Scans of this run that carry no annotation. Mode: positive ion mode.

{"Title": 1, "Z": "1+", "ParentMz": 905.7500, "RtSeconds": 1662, "MZ": [623.4814,625.4807,621.4868,649.4844,603.5108,599.4616,601.4954,887.6871,624.5055,604.5070,605.5192,626.4464,597.4386,606.5237,888.8071,622.5736], "RelativeIntensity": [999,794,248,142,123,90,90,70,52,49,48,41,36,35,30,25]}

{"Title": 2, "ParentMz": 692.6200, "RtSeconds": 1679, "MZ": [370.3231,371.3272,369.2221,675.5751,674.6653,258.1633,657.5881,260.2072,286.3094,634.4444,233.1110,562.2996,641.2829,288.2591], "RelativeIntensity": [999,718,519,311,75,36,34,27,27,25,25,22,21,20]}

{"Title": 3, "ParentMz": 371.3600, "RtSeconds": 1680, "MZ": [244.1975,260.2180,259.2376,258.2190,288.2632,274.2462,162.0968,245.1985,161.1147,216.2212,135.0524,234.2239,190.1298,204.1742,243.1977,148.1675,147.0252,230.1443,261.2304,289.2596,203.1573,176.1096,163.0923,217.1522,136.0373,215.1544,248.1883,149.0703,220.1905,189.1578,275.3002,287.2557,175.1220,314.2718,219.1818,246.2004], "RelativeIntensity": [999,739,528,507,488,461,434,433,423,423,421,380,376,354,339,332,329,327,313,303,298,285,271,266,266,245,240,238,238,227,219,216,215,212,205,204]}

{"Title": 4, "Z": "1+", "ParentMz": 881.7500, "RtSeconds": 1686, "MZ": [599.4330,625.4603,577.4679,603.4736,600.4231,626.4503,597.4712,601.4349,580.4889,579.4560,581.4666], "RelativeIntensity": [999,779,134,98,98,78,72,45,28,28,22]}

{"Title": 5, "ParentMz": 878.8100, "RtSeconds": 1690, "MZ": [579.4802,578.4940,605.4919,604.5121,577.4968,861.6951,603.5208,580.4689,576.5513,581.4635,575.6367], "RelativeIntensity": [999,993,731,631,458,231,169,145,145,145,37]}

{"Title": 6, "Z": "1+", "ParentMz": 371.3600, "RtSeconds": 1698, "MZ": [244.2335,260.2563,258.2447,288.2575,259.2324,245.1925,274.2586,162.0760,190.1679,216.1677,234.2036,243.2579,289.3247,204.1407,161.0769,149.0645,230.1861,261.2210,135.0358,163.0947,176.1359,136.0570,147.0783,148.0350,203.1635,150.1112,275.2474,248.2433,215.2031,189.1530,220.2263,217.1952,205.1252,273.2846,235.1993,218.1754], "RelativeIntensity": [999,724,646,579,538,534,484,467,467,458,458,439,423,422,383,376,369,359,355,342,342,329,323,310,300,287,279,275,274,267,258,257,251,242,231,227]}

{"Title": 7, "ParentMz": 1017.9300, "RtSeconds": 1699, "MZ": [369.3191,649.5722,647.5750,493.4661,565.4598,243.1316,661.6650,259.2491,729.6445,737.6121,287.2339,367.3410], "RelativeIntensity": [999,531,267,83,74,33,32,32,30,26,25,21]}

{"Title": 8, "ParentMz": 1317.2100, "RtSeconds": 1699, "MZ": [1298.8361,1299.8120,1184.9370,1281.3448,1262.4728,1267.9039,1226.9617,1107.1940,1271.9310,1011.0035,1265.0005,1087.3779,1258.0741,1103.8149,1315.5540,983.2330,1260.6824,1203.1500,1210.8905,890.8952,775.3409,1228.0404,1179.1725,795.8525,1219.1165], "RelativeIntensity": [999,290,185,139,100,85,72,70,62,59,57,49,44,41,40,35,34,33,33,32,27,25,24,23,21]}

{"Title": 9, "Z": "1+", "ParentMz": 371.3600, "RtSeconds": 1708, "MZ": [244.1706,245.1734,259.2212,162.0684,260.2087,258.2370,288.2266,234.2029,136.0267,190.1112,261.2501,274.2375,289.2515,235.1839,161.0864,216.2159,204.1551,135.0578,275.2282,230.1855,148.0484,149.0295,176.0893,217.1592,189.1125,205.2285,220.1649,243.2070,147.0275,163.1670,150.0370,203.1252,315.2716,248.2045,287.2550,164.0706], "RelativeIntensity": [999,686,564,553,542,528,524,517,513,497,490,485,459,437,408,407,404,394,389,379,372,352,345,345,316,300,300,297,295,294,277,271,254,249,242,228]}

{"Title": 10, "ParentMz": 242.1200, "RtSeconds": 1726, "MZ": [181.8915,224.1600,225.2710,183.0305,169.0712,223.0402,98.0633,200.1407,143.0679,184.2258,106.0439,133.0945,173.1736,214.1646,196.1093,172.1539,123.1634,137.9944,165.1964,210.1631,96.0988,125.0025,212.0006,101.0885,121.1196,128.0316,119.0352,164.1504,143.9613,131.1476,159.9089], "RelativeIntensity": [999,585,330,174,136,94,92,91,80,78,59,55,52,46,41,37,35,34,32,32,31,31,28,27,26,25,23,23,22,21,20]}

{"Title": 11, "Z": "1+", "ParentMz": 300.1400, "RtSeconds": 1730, "MZ": [282.3102,283.2847,240.1743,258.0479,221.9215,185.9965,156.1217,166.0875,241.0356,110.1056,259.0453,204.2429,135.0016,211.1206,139.0570,112.0960,106.1331,127.0135,193.1193,211.8990,188.1024,252.3122,95.0866], "RelativeIntensity": [999,876,464,151,126,82,77,74,68,64,61,60,50,47,45,44,37,37,28,27,25,23,21]}

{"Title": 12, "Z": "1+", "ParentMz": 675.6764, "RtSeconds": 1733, "MZ": [306.1748,305.1422,307.1857,657.5261,369.3549,370.3578,615.4703,658.5042,371.2989,545.2339,601.2299,656.5825], "RelativeIntensity": [999,815,381,280,96,59,48,46,41,30,22,22]}

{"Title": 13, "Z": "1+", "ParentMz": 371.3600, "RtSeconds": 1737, "MZ": [244.2024,260.2200,288.2717,245.2220,259.2430,162.1137,243.1762,274.2518,216.1631,258.2415,289.2566,190.1451,234.2352,204.1712,230.2047,136.0283,261.2473,147.0437,135.0707,163.1259,161.1120,148.0883,275.2369,205.2126,217.1550,176.1171,149.0487,203.1653,314.3256,189.1218,248.2565,235.2991,287.2614,175.1431,215.1969,150.0802], "RelativeIntensity": [999,603,571,517,460,459,458,444,442,429,424,416,414,411,387,363,330,327,319,314,302,285,282,279,267,263,259,239,238,236,233,220,218,203,202,198]}

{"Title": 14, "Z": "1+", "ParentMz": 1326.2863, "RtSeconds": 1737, "MZ": [1280.2828,1261.9736,1267.2487,1237.2778,1310.0315,729.7792,1194.6252,1269.1368,675.9207,667.4993,1269.8401,789.6196,1164.9681,695.5851], "RelativeIntensity": [999,756,738,615,557,528,512,500,395,265,235,228,171,123]}

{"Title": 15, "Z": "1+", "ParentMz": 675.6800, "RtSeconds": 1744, "MZ": [306.1541,305.1489,307.1683,657.5635,370.3610,369.2661,615.3926,371.3796], "RelativeIntensity": [999,773,395,82,72,57,34,30]}

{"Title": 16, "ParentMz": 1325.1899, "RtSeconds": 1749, "MZ": [1307.3179,1273.3674,1237.0594,1308.0148,1268.8181,1267.1136,976.7881,1294.8688,990.7861,602.4951,674.6087,1192.5833,1271.0675,1264.7274,1240.2196,1067.0602,1094.3593,566.9232,599.1682,1280.5112,1272.0775,1208.0845,687.5731,1315.8297,1206.8743,770.8247,1289.1497,1312.7507,724.9628,1278.7506,1213.0422,1292.8184,673.4537,1080.8296,841.0262,1181.3461], "RelativeIntensity": [999,763,741,722,707,668,639,509,498,468,377,369,338,307,303,287,284,275,268,239,218,215,204,201,193,190,188,179,153,152,146,146,143,138,137,114]}

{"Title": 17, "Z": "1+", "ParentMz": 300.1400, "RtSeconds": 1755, "MZ": [283.1953,240.0306,245.1751,282.2198,225.8958,265.1139,179.0075,153.0762,114.1209,225.1730,243.1365,244.2187,135.1056,101.0890,167.9108,137.1822,146.1847,199.1210,148.1401,228.1192,263.8621,255.9289,189.9282], "RelativeIntensity": [999,347,243,237,206,184,148,123,109,104,91,86,84,63,62,59,55,50,48,45,44,32,30]}

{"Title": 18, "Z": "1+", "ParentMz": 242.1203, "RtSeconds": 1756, "MZ": [182.0384,224.0560,225.1709,200.0599,182.9172,169.0611,184.2109,98.0932,213.1602,130.1464,170.1385,157.1320,142.0605,164.1333,138.0982,153.9946,121.0778,207.8133,81.0942,179.0355,210.0937,125.1105,113.1475], "RelativeIntensity": [999,448,230,179,143,112,85,77,62,54,46,42,39,38,37,35,32,31,30,29,27,25,23]}

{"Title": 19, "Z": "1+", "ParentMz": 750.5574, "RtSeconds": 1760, "MZ": [732.5560,692.4484,690.1788,665.3915,733.4697,691.2716,731.7651,714.0273,614.3397,615.2304,715.7576,626.7020,707.0660,660.4257,676.4576,663.5036,649.6932,714.8685,579.5564,416.2083,415.1953,381.2624,390.2799,704.5811,675.8494,312.1170,441.4484,336.0791,613.4285,655.2717,383.1031,687.0663,620.4916,462.2499,651.5779,386.2537], "RelativeIntensity": [999,698,491,447,441,424,386,343,339,311,298,241,230,222,220,162,158,156,146,144,144,142,138,127,127,123,122,122,115,115,114,113,109,107,105,104]}

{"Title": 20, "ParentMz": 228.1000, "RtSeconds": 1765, "MZ": [210.1949,170.1812,211.1854,168.1150,187.1851,182.0921,193.1994,186.1144,152.1339,169.1892,143.8434,153.9554,110.0916,205.0939,155.1284,112.1089,150.1448,175.1977,99.1020,134.0978,112.9369,149.0325,109.1323,165.1513,172.0358,133.1004,88.1228,213.1945,101.1281,97.0976,157.0941], "RelativeIntensity": [999,895,688,663,545,308,219,190,162,115,114,88,83,82,82,59,57,56,56,49,48,48,47,46,43,43,30,27,25,21,21]}

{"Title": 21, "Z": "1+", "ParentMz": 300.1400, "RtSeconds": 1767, "MZ": [283.1576,240.0273,282.3340,155.1009,212.1536,169.9074,241.1851,254.2138,167.1885,253.2693,226.2683,180.9378,211.0256,245.1702,154.1137,98.0649,265.2049], "RelativeIntensity": [999,755,425,385,383,347,328,240,166,126,126,112,89,77,55,36,35]}

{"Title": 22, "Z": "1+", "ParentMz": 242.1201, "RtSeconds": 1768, "MZ": [181.9673,224.0970,225.1388,169.0277,182.9467,200.1821,223.1940,181.1457,98.1035,184.0495,205.1306,142.0387,168.0559,180.1708,195.2010,179.0876,201.0177,145.0396,156.0422,147.0341,165.0129,154.0558], "RelativeIntensity": [999,340,222,140,135,93,82,73,72,64,64,60,54,49,29,27,27,23,23,23,22,20]}

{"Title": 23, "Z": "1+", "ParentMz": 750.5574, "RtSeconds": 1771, "MZ": [732.5283,692.5037,733.5820,665.3395,690.4301,691.8041,715.5762,663.5104,714.6487,626.5878,512.3859,607.3732,559.3507,575.7493,689.4648,705.5672,719.3881,614.4260,520.4341,740.8250,704.4940,666.2062,254.2281,615.1043,546.3428,595.4951,258.2944,490.8915,491.7833,720.4643,535.5182,348.0846,620.6252,396.3518,716.4926,255.8444], "RelativeIntensity": [999,489,458,400,384,363,277,233,192,192,179,150,140,132,131,123,123,122,122,118,115,109,107,107,103,101,99,99,98,98,98,97,97,96,96,94]}

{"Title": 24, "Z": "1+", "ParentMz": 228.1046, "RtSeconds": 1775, "MZ": [167.9974,211.2246,210.1907,170.0158,186.2020,187.0170,209.2279,199.8511,192.1512,182.1546,193.1669,140.0409,205.1844,169.0414,154.1330,188.0747,152.0989,172.0660,122.9936,184.1831,155.0531,182.9010,175.1165,95.1063,128.1647,226.2079,136.0298,198.0323,111.8880,151.1049,125.0855,171.1708,96.0111,164.0667,164.9064,185.1439], "RelativeIntensity": [999,789,754,689,565,498,327,324,320,289,265,214,209,204,185,180,159,112,108,103,94,84,76,71,69,63,56,50,48,47,42,39,38,38,37,33]}

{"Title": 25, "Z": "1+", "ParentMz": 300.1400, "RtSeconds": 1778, "MZ": [283.2214,272.2187,114.1534,282.3161,241.1040,239.9329,202.2070,254.1829,180.0338,109.0317,260.1974,265.1596,252.9403], "RelativeIntensity": [999,312,312,298,176,139,135,123,120,105,77,54,34]}

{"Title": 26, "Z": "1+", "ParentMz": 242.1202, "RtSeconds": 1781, "MZ": [181.9819,224.0963,225.0727,169.0164,183.0763,196.1474,200.0714,164.2148,183.9482,199.2477,98.0735,223.0518,180.1004,214.1194,171.0742,109.1074,180.9565,185.0175,123.0369,155.9621,137.1513,135.0511,140.9613,114.0169,212.1790,128.0167,195.0970,106.0367,165.1439,205.1956], "RelativeIntensity": [999,361,157,137,117,101,89,69,65,55,55,38,36,34,33,33,31,31,31,30,29,29,28,28,27,27,26,24,22,21]}

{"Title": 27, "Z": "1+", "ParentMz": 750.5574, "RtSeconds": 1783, "MZ": [732.5944,692.3969,731.7061,733.6748,664.6550,665.4486,614.3549,689.9959,715.6853,663.4348,690.6846,506.4647,714.5859,311.2564,576.0335,626.5707,672.7848,691.4506,321.2075,394.1970,518.4864,674.8335,673.5675,741.2823,464.3364,704.7180,447.2106,632.8915,283.1641,477.3481,489.3803,433.1374,676.5730,312.3077,648.2681,495.4363], "RelativeIntensity": [999,747,552,401,373,363,354,343,317,309,275,208,208,175,148,142,134,123,119,111,109,109,105,102,100,97,95,90,83,82,82,81,81,80,79,78]}

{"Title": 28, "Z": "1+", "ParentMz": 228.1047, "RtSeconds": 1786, "MZ": [167.9350,210.0764,170.0380,187.0103,211.1276,192.0789,169.1904,193.0573,185.9555,182.1835,175.0948,150.0653,167.1347,142.1013,111.0776,124.1556,154.0133,122.1102,127.0994,159.0422,170.9157,200.1281,183.1501,147.0072,204.9267,114.0801,162.0616,106.0333,88.0789,115.0552,139.9244,191.1900,156.1529,112.1531,133.9520,196.0443], "RelativeIntensity": [999,955,752,681,520,519,445,343,263,239,213,154,133,105,93,93,90,89,80,72,72,64,60,57,56,53,50,47,47,40,38,37,36,32,31,30]}

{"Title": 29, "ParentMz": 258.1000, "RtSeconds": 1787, "MZ": [241.1120,240.2007,185.0645,147.0605,153.0698,158.0452,216.0825,230.2889,223.1020,213.0289,170.1566,145.1602,98.1148,201.1485,199.0176,134.0862,226.0434,173.9803,218.0172,121.1236,138.0320,161.1277,205.0352,239.0786,156.1130,184.1929,194.9298,183.0321,211.8586,182.2015,86.0219,223.9322,171.0084], "RelativeIntensity": [999,442,132,117,102,94,88,76,75,71,64,63,53,48,48,45,45,39,39,38,36,36,32,32,30,28,27,26,23,22,21,21,20]}

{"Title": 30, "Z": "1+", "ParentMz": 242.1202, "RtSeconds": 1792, "MZ": [182.0305,224.2292,225.1227,183.1118,184.1718,173.0351,200.0590,98.0948,196.2186,168.1798,207.2327,197.1150,215.0923,169.9078,186.1564,160.1197,187.2121], "RelativeIntensity": [999,280,173,143,88,81,73,73,51,49,39,39,32,31,29,28,20]}

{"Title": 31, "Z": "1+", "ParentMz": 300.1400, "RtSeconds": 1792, "MZ": [283.2343,240.0320,114.1394,245.1161,223.0887,262.2724,126.9502,264.2458,257.9249,185.8500,272.1330,244.2519,97.0926,141.0341], "RelativeIntensity": [999,462,385,315,256,228,189,188,161,161,129,105,76,71]}

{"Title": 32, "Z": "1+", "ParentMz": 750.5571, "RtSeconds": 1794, "MZ": [732.3369,692.1507,733.4271,665.1177,689.8928,690.7449,614.2841,663.4808,626.6694,676.6710,716.5845,715.0023,490.3065,369.1976,638.9780,706.2459,672.4526,504.3127,718.3973,685.0967,559.6243,183.0076,414.2927,646.5533,372.3165,620.4041,699.0803,713.6789,618.5971,741.3573,544.2059,361.2606,615.1730,462.2358,693.4969,715.7393], "RelativeIntensity": [999,666,553,463,431,411,368,351,287,198,156,155,153,152,149,147,145,141,140,133,133,132,132,128,127,122,116,116,115,114,113,108,108,106,103,103]}

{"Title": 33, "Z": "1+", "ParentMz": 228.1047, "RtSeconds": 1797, "MZ": [168.0068,210.0781,170.1053,192.1877,186.1982,187.0632,211.2415,169.2105,182.1702,193.2405,205.2075,125.0873,112.0940,139.8873,150.1094,98.0958,88.1204,124.1290,200.1061,193.9065,100.1225,138.0981,108.1157,155.1949,164.0817,187.9023,198.1289,133.9519,111.1271,153.1629,165.0273,195.2083,85.1181,125.9058], "RelativeIntensity": [999,916,785,493,473,452,433,402,280,178,157,98,90,77,74,66,58,54,50,49,47,39,38,38,35,35,33,33,33,32,30,25,22,20]}

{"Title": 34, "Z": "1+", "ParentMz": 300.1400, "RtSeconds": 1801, "MZ": [282.1994,283.0860,213.9089,240.0162,226.0852,241.1136,140.9809,286.0172,223.0660,137.0510,125.1065,152.1694,185.9818,113.0315,185.0266,195.0243], "RelativeIntensity": [999,963,343,227,162,160,88,76,70,62,55,50,41,39,33,25]}

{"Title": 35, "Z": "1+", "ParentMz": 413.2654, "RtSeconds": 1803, "MZ": [301.1467,395.2798,188.9712,353.2366,171.0562,223.1884,283.1792,325.1499,396.1846,209.1576,394.2919,355.2090,269.2396], "RelativeIntensity": [999,169,63,54,54,41,41,35,27,26,24,21,20]}

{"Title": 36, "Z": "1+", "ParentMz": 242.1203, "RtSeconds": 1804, "MZ": [182.0148,224.1435,169.1219,223.1955,199.9562,225.1832,183.0876,198.0708,184.1332,98.0152,168.0003,165.0617,196.1491,195.0110,107.0768,154.0846,179.2109,153.1105], "RelativeIntensity": [999,248,111,110,109,103,96,76,65,53,47,44,44,38,31,26,24,23]}

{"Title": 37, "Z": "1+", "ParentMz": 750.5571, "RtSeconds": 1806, "MZ": [733.4200,692.3231,732.5003,614.0336,731.6494,665.5101,690.6475,663.4212,715.3704,664.5871,693.0057,432.3193,629.0044,709.0540,614.9909,637.2527,687.4667,646.5558,706.3712,691.6190,689.4801,607.0635,714.3588,321.2582,410.2110,560.3607,626.4500,672.3437,609.5737,435.3879,656.2323,636.1838,632.5030,529.2576,574.0298,388.1551], "RelativeIntensity": [999,898,820,762,744,524,522,474,434,328,296,274,272,264,242,237,224,218,211,207,205,203,193,193,189,186,182,180,177,176,173,170,170,169,165,165]}

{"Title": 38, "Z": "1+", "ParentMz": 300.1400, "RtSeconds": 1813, "MZ": [283.2061,282.1745,257.9776,182.0110,109.1393,239.9122,114.1045,215.1701,168.1211,137.0379,169.1862,259.9817,264.9586,193.9208,152.0534,208.9389,191.0972,158.0065,254.3163,244.8312], "RelativeIntensity": [999,737,287,253,207,207,179,158,157,150,133,122,69,61,58,52,50,30,26,21]}

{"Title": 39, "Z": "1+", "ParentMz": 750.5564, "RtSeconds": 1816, "MZ": [732.4293,692.2320,690.1605,714.4694,663.3615,733.3655,614.2236,560.1978,691.1794,715.5742,687.4477,660.5785,626.6356,669.4541,470.5095,662.5172,382.0798,370.3698,665.3024,562.2723,693.2590,718.3491,357.1870,557.9295,465.1548,713.6533,632.4080,494.1706,591.8939,576.5754,686.3608,536.1182,742.0889,421.2910,676.3738,616.8113], "RelativeIntensity": [999,900,452,292,259,252,235,230,184,164,159,143,134,125,116,112,108,105,105,102,101,100,98,98,96,89,86,85,84,82,82,81,80,77,75,73]}

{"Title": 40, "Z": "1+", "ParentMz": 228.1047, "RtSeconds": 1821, "MZ": [210.0482,168.0081,211.0928,186.9449,169.0499,170.0680,182.1610,191.8106,186.0080,109.1013,204.8961,211.9421,112.0803,128.0894,164.9782,113.0704,102.0524,114.0758,111.0674,189.9497,213.0284,142.1817,156.1434,183.1970,151.0146,200.2459,85.0134,122.9387,166.1780,126.0840,188.0127,133.9290,194.1309,152.1846], "RelativeIntensity": [999,869,601,510,500,478,270,258,239,139,100,65,62,51,51,49,45,45,44,43,40,40,38,37,37,36,34,33,32,32,31,26,24,20]}

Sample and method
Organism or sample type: Homo sapiens
MS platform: LTQ Velos ETD
Preparation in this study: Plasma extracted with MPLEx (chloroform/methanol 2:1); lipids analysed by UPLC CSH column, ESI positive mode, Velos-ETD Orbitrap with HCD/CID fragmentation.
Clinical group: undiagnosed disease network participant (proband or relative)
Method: LC-MS/MS lipidomics, positive mode
Material: blood plasma
Project: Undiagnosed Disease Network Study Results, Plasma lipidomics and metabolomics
